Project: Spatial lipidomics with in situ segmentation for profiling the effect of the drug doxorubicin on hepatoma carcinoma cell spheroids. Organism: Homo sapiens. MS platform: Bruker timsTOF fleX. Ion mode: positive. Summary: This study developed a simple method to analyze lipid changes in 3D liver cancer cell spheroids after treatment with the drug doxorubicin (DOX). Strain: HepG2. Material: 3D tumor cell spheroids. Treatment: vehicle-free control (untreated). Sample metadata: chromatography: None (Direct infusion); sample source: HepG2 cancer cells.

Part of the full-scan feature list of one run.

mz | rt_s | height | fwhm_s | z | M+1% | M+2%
433.234 | 157 | 6.0e3 | 2 | - | - | -
184.070 | 157 | 1.9e4 | 1 | - | - | -
301.067 | 158 | 6.7e3 | 1 | 1 | 17 | -
333.014 | 158 | 5.8e3 | 1 | 1 | 15 | -
357.973 | 158 | 6.5e3 | 0 | 1 | 28 | -
247.085 | 158 | 4.7e3 | 1 | 1 | 18 | -
283.057 | 158 | 1.3e4 | 1 | 1 | 26 | -
375.984 | 158 | 4.4e3 | 1 | 1 | 23 | -
239.103 | 159 | 4.6e3 | 2 | - | - | -
261.085 | 159 | 4.2e3 | 2 | 1 | 17 | -
283.057 | 160 | 1.0e4 | 1 | 1 | 29 | -
333.015 | 160 | 5.3e3 | 1 | - | - | -
760.576 | 160 | 6.0e3 | 1 | 1 | 46 | -
732.545 | 160 | 5.5e3 | 1 | 1 | 48 | 24
184.070 | 161 | 1.5e4 | 1 | 1 | 7 | -
395.111 | 161 | 7.1e3 | 1 | - | - | -
361.968 | 161 | 1.1e4 | 0 | 1 | 35 | 7
344.965 | 161 | 4.1e3 | 0 | 1 | 18 | -
184.070 | 161 | 1.4e4 | 1 | - | - | -
357.973 | 161 | 4.3e3 | 2 | 1 | 33 | -
457.014 | 162 | 4.3e3 | 0 | - | - | -
760.576 | 162 | 6.0e3 | 0 | - | - | -
333.014 | 162 | 5.5e3 | 1 | 1 | 20 | -
357.973 | 162 | 5.5e3 | 0 | 1 | 24 | 16
247.085 | 162 | 4.7e3 | 0 | 1 | 17 | -
433.234 | 162 | 4.6e3 | 1 | 1 | 32 | -
301.067 | 162 | 7.6e3 | 0 | 1 | 19 | -
732.545 | 162 | 5.8e3 | 1 | - | - | -
261.085 | 164 | 4.8e3 | 2 | 1 | 11 | 9
239.103 | 164 | 3.7e3 | 2 | 1 | 13 | -
301.067 | 164 | 5.2e3 | 0 | 1 | 15 | -
283.057 | 165 | 1.7e4 | 1 | 1 | 25 | -
732.545 | 166 | 7.6e3 | 1 | 1 | 48 | 21
433.234 | 166 | 5.0e3 | 1 | 1 | 36 | -
758.561 | 166 | 4.2e3 | 1 | 1 | 42 | -
786.592 | 166 | 4.1e3 | 1 | 1 | 43 | -
184.070 | 166 | 1.5e4 | 1 | 1 | 6 | -
361.968 | 166 | 9.7e3 | 1 | 1 | 37 | 7
760.576 | 166 | 7.8e3 | 1 | 1 | 47 | 15
333.014 | 166 | 7.1e3 | 1 | 1 | 14 | 3
357.973 | 166 | 6.1e3 | 1 | 1 | 23 | 17
247.085 | 166 | 4.8e3 | 0 | 1 | 17 | -
375.983 | 166 | 3.5e3 | 1 | 1 | 30 | 8
301.067 | 166 | 4.1e3 | 0 | 1 | 22 | -
184.070 | 167 | 1.8e4 | 1 | 1 | 4 | 1
361.968 | 167 | 8.3e3 | 1 | - | - | -
357.973 | 167 | 5.6e3 | 1 | - | - | -
247.085 | 167 | 3.7e3 | 1 | - | - | -
732.545 | 167 | 6.9e3 | 1 | 1 | 40 | 21
760.576 | 167 | 6.9e3 | 1 | 1 | 47 | 12
433.234 | 167 | 4.7e3 | 1 | - | - | -
333.014 | 167 | 4.6e3 | 0 | - | - | -
786.591 | 167 | 3.8e3 | 1 | 1 | 48 | 29
758.560 | 167 | 3.5e3 | 1 | 1 | 41 | -
301.067 | 167 | 3.5e3 | 1 | - | - | -
273.036 | 167 | 1.9e4 | 1 | 1 | 17 | -
433.234 | 168 | 4.5e3 | 1 | 1 | 31 | -
283.057 | 168 | 1.5e4 | 0 | 1 | 21 | -
425.122 | 168 | 3.6e3 | 1 | 1 | 16 | -
261.085 | 170 | 5.1e3 | 1 | - | - | -
203.050 | 170 | 3.9e3 | 1 | - | - | -
301.067 | 170 | 6.9e3 | 0 | 1 | 19 | -
283.057 | 171 | 1.8e4 | 1 | 1 | 25 | -
333.015 | 171 | 4.3e3 | 1 | - | - | -
732.545 | 171 | 6.3e3 | 1 | 1 | 50 | 26
760.576 | 171 | 5.9e3 | 1 | - | - | -
361.968 | 171 | 5.4e3 | 1 | 1 | 40 | 9
184.070 | 171 | 1.8e4 | 0 | 1 | 7 | 1
433.234 | 171 | 4.1e3 | 1 | 1 | 33 | 10
375.984 | 171 | 3.5e3 | 1 | 1 | 28 | -
361.968 | 172 | 6.3e3 | 1 | - | - | -
357.973 | 172 | 5.3e3 | 1 | - | - | -
301.067 | 172 | 3.6e3 | 1 | 1 | 23 | -
184.070 | 172 | 1.5e4 | 0 | - | - | -
433.233 | 173 | 4.0e3 | 1 | - | - | -
273.036 | 173 | 1.6e4 | 1 | 1 | 15 | -
760.576 | 173 | 8.1e3 | 1 | 1 | 48 | 15
732.545 | 173 | 8.0e3 | 1 | 1 | 48 | 19
361.967 | 173 | 5.9e3 | 1 | 1 | 36 | 9
333.014 | 173 | 5.2e3 | 1 | 1 | 15 | -
706.530 | 173 | 4.1e3 | 1 | 1 | 39 | -
786.591 | 173 | 3.9e3 | 1 | 1 | 45 | 27
758.560 | 173 | 3.9e3 | 1 | 1 | 47 | -
357.973 | 173 | 3.8e3 | 1 | 1 | 26 | -
184.070 | 173 | 1.3e4 | 1 | 1 | 7 | 1
425.122 | 174 | 4.0e3 | 1 | 1 | 16 | -
273.036 | 174 | 1.4e4 | 1 | 1 | 19 | 3
239.103 | 175 | 3.7e3 | 1 | 1 | 11 | 5
433.234 | 175 | 3.5e3 | 1 | 1 | 30 | 9
361.968 | 175 | 3.6e3 | 1 | - | - | -
535.091 | 175 | 8.4e3 | 0 | 1 | 19 | -
261.085 | 175 | 4.0e3 | 1 | 1 | 12 | 8
527.152 | 175 | 3.8e3 | 1 | 1 | 18 | -
301.067 | 176 | 6.7e3 | 1 | - | - | -
357.973 | 176 | 3.5e3 | 0 | 1 | 27 | -
301.067 | 176 | 6.6e3 | 0 | 1 | 19 | -
283.057 | 176 | 1.6e4 | 1 | 1 | 26 | -
361.968 | 176 | 7.9e3 | 1 | 1 | 35 | -
333.014 | 176 | 5.9e3 | 1 | 1 | 16 | -
433.234 | 176 | 4.1e3 | 1 | 1 | 38 | 11
758.561 | 176 | 3.9e3 | 1 | 1 | 46 | -
732.546 | 176 | 7.7e3 | 1 | 1 | 42 | 23
760.576 | 176 | 7.5e3 | 1 | 1 | 48 | 12
786.592 | 176 | 4.1e3 | 1 | 1 | 57 | 29
357.973 | 177 | 6.8e3 | 1 | 1 | 26 | 11
375.984 | 177 | 3.8e3 | 1 | 1 | 21 | -
247.085 | 177 | 3.6e3 | 1 | - | - | -
184.070 | 178 | 1.1e4 | 1 | 1 | 7 | -
273.036 | 178 | 1.5e4 | 1 | 1 | 15 | 3
283.057 | 178 | 1.3e4 | 0 | 1 | 26 | -
361.968 | 178 | 3.7e3 | 1 | - | - | -
425.122 | 179 | 4.0e3 | 2 | - | - | -
283.057 | 180 | 1.6e4 | 1 | 1 | 24 | -
301.067 | 180 | 4.7e3 | 1 | 1 | 17 | -
273.036 | 181 | 1.0e4 | 1 | 1 | 18 | -
184.071 | 181 | 8.0e3 | 0 | - | - | -
732.546 | 181 | 5.9e3 | 0 | 1 | 49 | 24
760.576 | 181 | 5.8e3 | 0 | 1 | 45 | 14
301.067 | 181 | 6.4e3 | 0 | 1 | 16 | -
261.085 | 181 | 4.3e3 | 2 | 1 | 12 | -
203.050 | 181 | 3.8e3 | 1 | - | - | -
283.057 | 182 | 1.8e4 | 0 | 1 | 25 | -
301.067 | 182 | 5.7e3 | 0 | 1 | 21 | -
333.015 | 182 | 4.2e3 | 2 | 1 | 22 | -
786.592 | 182 | 3.6e3 | 2 | - | - | -
732.545 | 182 | 6.5e3 | 2 | - | - | -
433.234 | 182 | 4.7e3 | 1 | 1 | 36 | 10
361.968 | 183 | 6.6e3 | 1 | 1 | 33 | 8
357.974 | 183 | 5.4e3 | 0 | 1 | 25 | 14
247.085 | 183 | 3.5e3 | 1 | - | - | -
782.559 | 183 | 5.0e3 | 1 | 1 | 50 | -
361.968 | 184 | 5.5e3 | 1 | - | - | -
357.974 | 184 | 5.1e3 | 0 | 1 | 31 | 16
184.070 | 184 | 1.5e4 | 1 | - | - | -
333.015 | 184 | 4.1e3 | 1 | - | - | -
261.085 | 184 | 3.8e3 | 1 | - | - | -
760.576 | 184 | 8.3e3 | 1 | 1 | 46 | 13
732.546 | 184 | 7.7e3 | 1 | 1 | 43 | 24
758.561 | 184 | 3.8e3 | 1 | - | - | -
786.592 | 184 | 3.7e3 | 1 | 1 | 53 | -
706.530 | 185 | 3.5e3 | 2 | 1 | 45 | -
301.067 | 185 | 3.7e3 | 0 | 1 | 18 | -
425.122 | 186 | 3.9e3 | 1 | 1 | 18 | -
283.057 | 186 | 7.4e3 | 2 | - | - | -
273.036 | 186 | 1.7e4 | 1 | 1 | 16 | -
273.036 | 187 | 1.5e4 | 0 | 1 | 17 | -
760.576 | 187 | 5.0e3 | 1 | 1 | 41 | -
732.546 | 187 | 4.8e3 | 1 | 1 | 43 | 21
333.015 | 187 | 3.6e3 | 1 | - | - | -
184.070 | 187 | 9.7e3 | 1 | - | - | -
361.968 | 187 | 3.7e3 | 1 | 1 | 38 | -
261.085 | 187 | 4.5e3 | 1 | - | - | -
283.057 | 188 | 1.3e4 | 1 | 1 | 25 | -
273.036 | 188 | 1.1e4 | 0 | 1 | 17 | -
301.067 | 188 | 3.9e3 | 1 | - | - | -
333.015 | 188 | 3.6e3 | 0 | - | - | -
782.559 | 189 | 3.5e3 | 2 | 1 | 46 | -
760.576 | 189 | 8.9e3 | 1 | 1 | 43 | 14
786.592 | 189 | 4.4e3 | 1 | 1 | 49 | 21
732.545 | 189 | 8.0e3 | 1 | 1 | 46 | 22
457.014 | 189 | 4.6e3 | 0 | 1 | 15 | -
758.561 | 189 | 4.1e3 | 1 | 1 | 51 | -
706.529 | 189 | 3.7e3 | 1 | 1 | 31 | -
382.821 | 189 | 1.5e4 | 0 | 1 | 10 | -
496.716 | 189 | 1.4e4 | 0 | - | - | -
495.708 | 189 | 4.6e3 | 0 | - | - | -
283.057 | 189 | 9.8e3 | 0 | - | - | -
361.968 | 189 | 5.7e3 | 1 | 1 | 40 | -
433.234 | 189 | 4.5e3 | 1 | 1 | 36 | -
381.813 | 189 | 1.2e4 | 0 | - | - | -
357.973 | 189 | 3.8e3 | 1 | - | - | -
184.070 | 190 | 1.6e4 | 2 | - | - | -
357.973 | 190 | 3.9e3 | 0 | 1 | 28 | 14
361.968 | 190 | 6.4e3 | 1 | 1 | 32 | 7
333.015 | 190 | 4.1e3 | 1 | 1 | 16 | 13
425.122 | 192 | 4.6e3 | 1 | 1 | 18 | -
261.084 | 192 | 3.5e3 | 1 | - | - | -
357.973 | 192 | 4.2e3 | 1 | 1 | 26 | -
457.014 | 192 | 3.7e3 | 1 | 1 | 15 | -
381.813 | 192 | 1.7e4 | 0 | - | - | -
495.708 | 192 | 1.1e4 | 0 | - | - | -
360.702 | 192 | 6.4e3 | 0 | - | - | -
246.807 | 192 | 5.2e3 | 0 | - | - | -
364.811 | 192 | 4.1e3 | 0 | - | - | -
494.716 | 192 | 3.5e3 | 0 | - | - | -
184.070 | 192 | 1.2e4 | 0 | 1 | 5 | -
283.057 | 192 | 1.5e4 | 0 | 1 | 23 | -
732.545 | 192 | 6.0e3 | 1 | 1 | 45 | 22
760.576 | 192 | 5.3e3 | 1 | 1 | 51 | -
361.968 | 193 | 1.1e4 | 1 | 1 | 38 | -
344.965 | 193 | 4.8e3 | 1 | 1 | 22 | -
433.234 | 193 | 3.6e3 | 1 | - | - | -
273.036 | 193 | 1.7e4 | 0 | 1 | 16 | -
732.545 | 193 | 7.0e3 | 0 | 1 | 45 | 20
760.576 | 193 | 6.9e3 | 0 | 1 | 44 | 14
361.968 | 193 | 5.3e3 | 0 | - | - | -
786.592 | 193 | 3.6e3 | 0 | 1 | 47 | 22
433.234 | 194 | 3.6e3 | 0 | 1 | 38 | -
333.015 | 194 | 4.7e3 | 0 | - | - | -
261.085 | 194 | 4.5e3 | 1 | 1 | 10 | -
283.057 | 194 | 1.1e4 | 1 | - | - | -
301.067 | 195 | 4.7e3 | 0 | 1 | 19 | -
273.036 | 195 | 1.4e4 | 1 | - | - | -
760.576 | 195 | 1.4e4 | 1 | 1 | 46 | 12
786.591 | 195 | 7.0e3 | 1 | 1 | 47 | 27
361.968 | 195 | 4.8e3 | 0 | - | - | -
732.545 | 195 | 1.2e4 | 1 | 1 | 47 | 23
758.561 | 195 | 6.8e3 | 0 | 1 | 43 | -
782.559 | 195 | 5.1e3 | 2 | 1 | 44 | -
706.530 | 195 | 4.8e3 | 1 | 1 | 40 | 10
361.968 | 196 | 8.0e3 | 1 | 1 | 38 | -
247.085 | 196 | 5.7e3 | 0 | 1 | 13 | -
357.974 | 196 | 5.3e3 | 0 | 1 | 31 | -
344.965 | 196 | 3.6e3 | 1 | - | - | -
283.057 | 197 | 8.4e3 | 1 | - | - | -
301.067 | 197 | 5.3e3 | 0 | 1 | 19 | -
333.014 | 197 | 5.7e3 | 1 | - | - | -
247.085 | 197 | 4.5e3 | 0 | - | - | -
433.234 | 197 | 4.3e3 | 0 | 1 | 39 | -
360.702 | 199 | 1.1e4 | 0 | - | - | -
246.807 | 199 | 1.0e4 | 0 | - | - | -
364.811 | 199 | 9.9e3 | 0 | 1 | 7 | -
610.611 | 199 | 9.1e3 | 1 | 1 | 5 | -
494.716 | 199 | 7.8e3 | 0 | - | - | -
452.727 | 199 | 4.7e3 | 1 | 1 | 4 | -
250.916 | 199 | 4.0e3 | 1 | - | - | -
337.824 | 199 | 3.9e3 | 1 | 1 | 25 | -
457.014 | 199 | 9.8e3 | 0 | 1 | 14 | 3
732.545 | 199 | 4.9e3 | 2 | - | - | -
760.576 | 199 | 4.7e3 | 2 | 1 | 47 | -
425.121 | 199 | 4.7e3 | 1 | - | - | -
261.085 | 199 | 4.3e3 | 1 | - | - | -
367.106 | 199 | 4.1e3 | 2 | - | - | -
361.968 | 200 | 1.0e4 | 1 | 1 | 39 | 6
344.965 | 200 | 4.8e3 | 1 | 1 | 19 | -
433.234 | 200 | 4.7e3 | 1 | 1 | 33 | -
357.973 | 200 | 3.7e3 | 1 | - | - | -
184.070 | 200 | 1.5e4 | 1 | 1 | 5 | -
333.015 | 200 | 3.7e3 | 1 | - | - | -
184.070 | 200 | 1.4e4 | 1 | 1 | 6 | -
361.968 | 200 | 5.7e3 | 0 | - | - | -
247.085 | 200 | 3.5e3 | 0 | 1 | 19 | -
732.545 | 200 | 5.3e3 | 1 | - | - | -
333.015 | 200 | 4.8e3 | 0 | 1 | 19 | -
760.576 | 201 | 4.9e3 | 0 | 1 | 55 | 16
261.085 | 201 | 3.9e3 | 2 | - | - | -
283.057 | 201 | 1.1e4 | 2 | 1 | 25 | -
301.067 | 202 | 4.5e3 | 0 | 1 | 21 | -
184.070 | 202 | 1.9e4 | 2 | - | - | -
786.591 | 202 | 5.1e3 | 1 | 1 | 46 | 26
760.576 | 202 | 9.6e3 | 1 | 1 | 49 | 13
732.545 | 202 | 7.8e3 | 1 | 1 | 45 | 28
758.560 | 202 | 4.4e3 | 1 | 1 | 58 | -
782.558 | 203 | 4.9e3 | 1 | - | - | -
457.014 | 203 | 7.1e3 | 0 | - | - | -
361.968 | 203 | 3.9e3 | 1 | - | - | -
283.057 | 203 | 7.5e3 | 1 | 1 | 30 | -
301.067 | 203 | 4.2e3 | 1 | 1 | 22 | -
786.591 | 204 | 3.9e3 | 0 | 1 | 49 | -
758.560 | 204 | 3.8e3 | 0 | - | - | -
782.559 | 204 | 3.5e3 | 0 | - | - | -
760.576 | 204 | 8.7e3 | 0 | 1 | 47 | -
732.545 | 204 | 6.8e3 | 1 | 1 | 50 | 29
706.530 | 204 | 3.7e3 | 0 | 1 | 39 | -
283.057 | 204 | 6.0e3 | 0 | - | - | -
361.967 | 204 | 5.2e3 | 1 | - | - | -
357.973 | 204 | 4.3e3 | 0 | - | - | -
760.576 | 204 | 1.1e4 | 0 | 1 | 42 | 13
732.545 | 204 | 9.4e3 | 0 | 1 | 42 | 23
361.968 | 204 | 6.3e3 | 1 | 1 | 33 | -
786.592 | 204 | 5.1e3 | 0 | 1 | 44 | -
758.561 | 204 | 4.6e3 | 0 | 1 | 45 | -
706.530 | 204 | 4.2e3 | 0 | 1 | 40 | 10
433.234 | 204 | 4.5e3 | 1 | 1 | 33 | -
333.015 | 205 | 5.8e3 | 1 | 1 | 18 | -
247.085 | 205 | 4.3e3 | 1 | - | - | -
283.057 | 205 | 1.2e4 | 0 | 1 | 27 | -
301.067 | 205 | 3.6e3 | 0 | - | - | -
381.814 | 205 | 1.6e4 | 0 | - | - | -
495.708 | 205 | 1.2e4 | 0 | - | - | -
364.811 | 205 | 6.5e3 | 0 | - | - | -
246.807 | 205 | 6.3e3 | 0 | - | - | -
610.611 | 205 | 5.6e3 | 0 | - | - | -
494.716 | 205 | 5.2e3 | 0 | - | - | -
360.701 | 205 | 4.6e3 | 1 | - | - | -
457.014 | 205 | 4.4e3 | 0 | - | - | -
184.070 | 205 | 1.3e4 | 1 | - | - | -
433.234 | 206 | 4.6e3 | 0 | 1 | 36 | 9
760.576 | 206 | 6.2e3 | 1 | 1 | 44 | -
732.545 | 206 | 6.1e3 | 2 | 1 | 36 | 27
425.122 | 206 | 3.8e3 | 1 | 1 | 15 | -
273.036 | 206 | 1.3e4 | 1 | - | - | -
261.085 | 206 | 3.6e3 | 1 | 1 | 12 | 8
357.973 | 207 | 3.8e3 | 0 | 1 | 27 | -
760.576 | 208 | 8.0e3 | 0 | 1 | 42 | 15
732.545 | 208 | 7.5e3 | 0 | 1 | 46 | 23
333.015 | 208 | 7.1e3 | 0 | 1 | 14 | -
361.968 | 208 | 6.3e3 | 1 | 1 | 37 | 7
433.234 | 208 | 4.5e3 | 0 | 1 | 33 | 16
786.591 | 208 | 4.1e3 | 0 | 1 | 43 | 25
758.560 | 208 | 4.0e3 | 0 | 1 | 46 | -
301.067 | 208 | 7.1e3 | 0 | 1 | 21 | -
261.085 | 208 | 5.1e3 | 1 | 1 | 10 | 5
357.973 | 209 | 4.6e3 | 0 | 1 | 28 | 8
361.968 | 209 | 4.4e3 | 0 | 1 | 33 | -
732.545 | 210 | 1.1e4 | 1 | 1 | 41 | 21
760.576 | 210 | 1.1e4 | 1 | 1 | 46 | 13
782.558 | 210 | 5.9e3 | 1 | 1 | 52 | 27
786.591 | 210 | 5.9e3 | 1 | 1 | 38 | 26
758.560 | 210 | 5.1e3 | 1 | 1 | 41 | -
706.530 | 210 | 3.6e3 | 1 | 1 | 51 | 12
754.527 | 210 | 3.5e3 | 1 | 1 | 43 | -
184.070 | 210 | 1.5e4 | 2 | 1 | 7 | -
184.070 | 211 | 1.8e4 | 0 | 1 | 8 | -
283.057 | 211 | 1.2e4 | 0 | 1 | 24 | -
760.576 | 211 | 6.4e3 | 0 | - | - | -
395.111 | 211 | 6.1e3 | 0 | - | - | -
361.968 | 211 | 5.3e3 | 0 | - | - | -
732.546 | 211 | 5.3e3 | 0 | - | - | -
333.015 | 211 | 4.3e3 | 0 | 1 | 17 | -
760.576 | 211 | 7.8e3 | 1 | 1 | 45 | 14
361.968 | 211 | 6.8e3 | 1 | 1 | 40 | 9
732.545 | 211 | 6.6e3 | 1 | 1 | 39 | 30
333.015 | 211 | 6.0e3 | 1 | 1 | 18 | -
433.234 | 211 | 5.0e3 | 1 | 1 | 28 | -
357.973 | 211 | 4.7e3 | 1 | 1 | 30 | -
786.592 | 211 | 3.7e3 | 1 | 1 | 44 | -
706.530 | 211 | 3.5e3 | 1 | 1 | 43 | 11
247.085 | 212 | 4.5e3 | 1 | - | - | -
283.057 | 212 | 1.6e4 | 0 | 1 | 27 | -
301.067 | 212 | 3.5e3 | 0 | - | - | -
273.036 | 212 | 1.8e4 | 0 | - | - | -
760.576 | 212 | 6.2e3 | 1 | - | - | -
361.968 | 212 | 3.8e3 | 0 | - | - | -
184.070 | 212 | 1.7e4 | 1 | - | - | -
396.115 | 212 | 4.4e3 | 1 | 1 | 18 | -
457.014 | 212 | 3.7e3 | 0 | 1 | 13 | -
495.708 | 213 | 8.9e3 | 0 | - | - | -
381.813 | 213 | 1.3e4 | 0 | - | - | -
364.811 | 213 | 6.7e3 | 0 | - | - | -
360.701 | 213 | 5.4e3 | 0 | - | - | -
246.806 | 213 | 5.3e3 | 0 | - | - | -
732.545 | 213 | 4.5e3 | 0 | - | - | -
433.233 | 213 | 4.0e3 | 0 | - | - | -
494.716 | 213 | 3.8e3 | 0 | - | - | -
361.967 | 213 | 3.7e3 | 0 | - | - | -
250.916 | 213 | 3.5e3 | 0 | - | - | -
261.084 | 213 | 3.5e3 | 1 | - | - | -
283.057 | 213 | 5.8e3 | 1 | 1 | 30 | -
357.973 | 214 | 8.4e3 | 1 | 1 | 25 | 13
247.085 | 214 | 4.5e3 | 1 | - | - | -
361.968 | 214 | 9.9e3 | 0 | 1 | 37 | 8
375.984 | 214 | 4.1e3 | 1 | - | - | -
333.015 | 214 | 3.8e3 | 1 | - | - | -
344.965 | 214 | 3.5e3 | 1 | 1 | 17 | -
361.968 | 215 | 7.9e3 | 0 | 1 | 36 | -
357.973 | 215 | 5.3e3 | 0 | - | - | -
433.234 | 215 | 5.0e3 | 0 | 1 | 33 | 12
247.085 | 215 | 4.9e3 | 0 | 1 | 18 | -
283.057 | 215 | 9.2e3 | 1 | 1 | 27 | -
333.015 | 215 | 7.3e3 | 0 | 1 | 21 | -
301.067 | 215 | 3.6e3 | 0 | 1 | 22 | -
261.085 | 215 | 3.5e3 | 1 | 1 | 12 | -
273.036 | 215 | 1.7e4 | 0 | 1 | 17 | -
333.014 | 215 | 4.2e3 | 0 | 1 | 17 | -
301.067 | 215 | 3.5e3 | 0 | 1 | 27 | -
732.545 | 216 | 6.8e3 | 2 | 1 | 45 | 25
761.580 | 216 | 3.6e3 | 1 | - | - | -
758.560 | 216 | 3.5e3 | 2 | - | - | -
283.057 | 216 | 9.7e3 | 0 | 1 | 32 | -
301.067 | 216 | 3.7e3 | 1 | - | - | -
184.070 | 216 | 1.8e4 | 1 | 1 | 6 | 2
357.973 | 216 | 4.0e3 | 0 | 1 | 29 | -
361.968 | 216 | 3.8e3 | 1 | - | - | -
247.085 | 216 | 3.5e3 | 0 | 1 | 10 | -
273.036 | 217 | 1.1e4 | 1 | - | - | -
760.576 | 217 | 1.5e4 | 1 | 1 | 44 | 13
732.545 | 217 | 1.3e4 | 0 | 1 | 47 | 27
786.592 | 217 | 7.6e3 | 1 | 1 | 44 | 25
758.560 | 217 | 6.6e3 | 1 | 1 | 48 | -
782.558 | 217 | 5.9e3 | 1 | 1 | 48 | -
706.530 | 217 | 5.3e3 | 1 | 1 | 41 | 11
333.015 | 218 | 4.1e3 | 0 | 1 | 16 | -
283.057 | 218 | 1.6e4 | 0 | 1 | 29 | -
184.070 | 218 | 1.5e4 | 0 | - | - | -
301.067 | 218 | 5.8e3 | 0 | 1 | 18 | -
760.576 | 218 | 5.6e3 | 0 | 1 | 41 | -
361.968 | 218 | 5.2e3 | 0 | 1 | 34 | 6
357.973 | 218 | 4.8e3 | 0 | 1 | 24 | 13
732.546 | 218 | 4.6e3 | 0 | 1 | 39 | 25
184.070 | 218 | 1.5e4 | 0 | - | - | -
760.576 | 218 | 7.4e3 | 0 | 1 | 44 | 12
361.968 | 218 | 6.2e3 | 0 | - | - | -
333.015 | 218 | 6.2e3 | 0 | 1 | 15 | -
732.545 | 218 | 5.7e3 | 0 | 1 | 48 | 26
433.234 | 218 | 4.0e3 | 0 | - | - | -
283.057 | 218 | 5.2e3 | 0 | 1 | 30 | -
760.576 | 219 | 5.4e3 | 0 | - | - | -
357.973 | 219 | 4.1e3 | 0 | - | - | -
361.968 | 219 | 6.8e3 | 0 | 1 | 39 | 8
